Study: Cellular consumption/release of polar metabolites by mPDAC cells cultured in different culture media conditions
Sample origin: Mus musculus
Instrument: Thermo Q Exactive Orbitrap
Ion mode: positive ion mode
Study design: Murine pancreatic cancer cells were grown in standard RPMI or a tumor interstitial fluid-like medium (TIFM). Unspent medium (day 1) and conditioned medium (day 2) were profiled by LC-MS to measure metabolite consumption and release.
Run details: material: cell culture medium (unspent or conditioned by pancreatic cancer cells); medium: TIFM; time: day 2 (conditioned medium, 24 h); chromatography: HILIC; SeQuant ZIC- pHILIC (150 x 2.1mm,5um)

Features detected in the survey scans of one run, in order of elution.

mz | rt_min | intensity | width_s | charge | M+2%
70.637 | 5.94 | 9.4e4 | 11 | - | -
137.026 | 5.96 | 7.7e5 | 15 | - | -
159.512 | 5.96 | 5.7e5 | 24 | - | -
195.135 | 5.96 | 4.9e5 | 15 | - | -
245.127 | 5.96 | 4.4e5 | 18 | - | -
668.219 | 5.96 | 3.1e5 | 12 | - | -
250.889 | 5.96 | 2.7e5 | 26 | - | -
350.418 | 5.96 | 2.6e5 | 19 | - | -
384.323 | 5.96 | 2.2e5 | 98 | - | -
667.221 | 5.96 | 2.1e5 | 10 | - | -
130.864 | 5.96 | 2.1e5 | 13 | - | -
341.044 | 5.96 | 2.0e5 | 7 | - | -
437.021 | 5.96 | 1.9e5 | 14 | - | -
98.830 | 5.96 | 1.8e5 | 17 | - | -
384.583 | 5.96 | 1.7e5 | 12 | - | -
73.610 | 5.96 | 1.7e5 | 12 | - | -
98.832 | 5.96 | 1.6e5 | 27 | - | -
469.818 | 5.96 | 1.6e5 | 7 | - | -
90.042 | 5.96 | 1.5e5 | 18 | - | -
647.460 | 5.96 | 1.5e5 | 15 | - | -
197.079 | 5.98 | 5.8e5 | 11 | - | -
201.058 | 5.98 | 3.4e5 | 25 | - | -
159.452 | 5.98 | 2.8e5 | 18 | - | -
271.381 | 5.98 | 2.1e5 | 9 | - | -
115.993 | 5.98 | 2.0e5 | 12 | - | -
355.165 | 6.00 | 2.4e5 | 15 | - | -
148.097 | 6.00 | 2.1e5 | 28 | - | -
102.066 | 6.00 | 1.6e5 | 9 | - | -
87.603 | 6.00 | 1.1e5 | 22 | - | -
137.064 | 6.02 | 5.1e5 | 8 | - | -
159.509 | 6.02 | 4.8e5 | 17 | - | -
320.608 | 6.02 | 1.5e5 | 11 | - | -
158.611 | 6.02 | 1.3e5 | 21 | - | -
75.486 | 6.02 | 1.2e5 | 17 | - | -
121.072 | 6.04 | 3.0e5 | 9 | - | -
553.838 | 6.04 | 3.0e5 | 9 | - | -
188.457 | 6.04 | 2.0e5 | 7 | - | -
250.129 | 6.04 | 2.0e5 | 15 | - | -
125.921 | 6.04 | 1.4e5 | 13 | - | -
74.216 | 6.04 | 9.3e4 | 7 | - | -
142.273 | 6.06 | 3.2e5 | 5 | - | -
123.056 | 6.06 | 2.9e5 | 34 | - | -
184.731 | 6.06 | 1.7e5 | 30 | - | -
121.901 | 6.06 | 1.2e5 | 8 | - | -
85.222 | 6.06 | 1.2e5 | 6 | - | -
269.138 | 6.08 | 6.1e5 | 14 | - | -
345.131 | 6.08 | 2.9e5 | 9 | - | -
464.306 | 6.08 | 2.4e5 | 5 | - | -
85.198 | 6.08 | 1.1e5 | 19 | - | -
201.160 | 6.10 | 5.2e5 | 24 | - | -
127.422 | 6.10 | 3.5e5 | 6 | - | -
132.062 | 6.10 | 2.6e5 | 15 | - | -
238.181 | 6.10 | 2.5e5 | 22 | - | -
160.097 | 6.10 | 2.3e5 | 19 | - | -
294.449 | 6.10 | 1.8e5 | 16 | - | -
332.186 | 6.10 | 1.6e5 | 9 | - | -
129.102 | 6.10 | 1.5e5 | 18 | - | -
221.041 | 6.10 | 1.4e5 | 14 | - | -
134.118 | 6.12 | 9.9e5 | 26 | - | -
132.112 | 6.12 | 5.1e5 | 12 | - | -
132.084 | 6.12 | 4.6e5 | 16 | - | -
132.081 | 6.12 | 4.0e5 | 16 | - | -
313.176 | 6.12 | 2.8e5 | 21 | - | -
210.080 | 6.12 | 2.7e5 | 16 | - | -
553.796 | 6.12 | 2.6e5 | 7 | - | -
218.123 | 6.12 | 2.6e5 | 16 | - | -
195.123 | 6.12 | 2.4e5 | 8 | - | -
214.100 | 6.12 | 2.0e5 | 14 | - | -
257.170 | 6.12 | 1.7e5 | 19 | - | -
132.091 | 6.14 | 4.9e5 | 15 | - | -
176.066 | 6.14 | 3.5e5 | 14 | - | -
523.456 | 6.14 | 2.1e5 | 9 | - | -
230.140 | 6.14 | 1.7e5 | 21 | - | -
98.826 | 6.14 | 1.4e5 | 14 | - | -
173.116 | 6.14 | 1.3e5 | 22 | - | -
74.221 | 6.14 | 1.1e5 | 7 | - | -
241.155 | 6.16 | 5.5e5 | 217 | - | -
191.111 | 6.16 | 3.3e5 | 31 | - | -
280.167 | 6.16 | 2.7e5 | 29 | - | -
271.363 | 6.16 | 2.0e5 | 14 | - | -
514.313 | 6.16 | 1.7e5 | 12 | - | -
75.032 | 6.16 | 1.6e5 | 13 | - | -
155.091 | 6.16 | 1.4e5 | 7 | - | -
85.210 | 6.16 | 9.7e4 | 7 | - | -
469.437 | 6.18 | 4.4e5 | 14 | 1 | -
192.066 | 6.18 | 3.6e5 | 15 | - | -
202.100 | 6.18 | 3.2e5 | 13 | - | -
277.200 | 6.18 | 2.6e5 | 35 | - | -
129.066 | 6.18 | 2.5e5 | 12 | - | -
193.134 | 6.18 | 2.4e5 | 15 | - | -
143.082 | 6.18 | 1.7e5 | 15 | - | -
433.243 | 6.18 | 1.7e5 | 15 | - | -
228.124 | 6.18 | 1.6e5 | 13 | - | -
343.191 | 6.19 | 7.4e5 | 12 | - | -
157.098 | 6.19 | 3.1e5 | 23 | - | -
400.245 | 6.19 | 2.3e5 | 20 | - | -
136.076 | 6.19 | 1.9e5 | 9 | - | -
146.060 | 6.19 | 1.8e5 | 11 | - | -
329.143 | 6.19 | 1.6e5 | 12 | - | -
438.380 | 6.19 | 1.6e5 | 19 | - | -
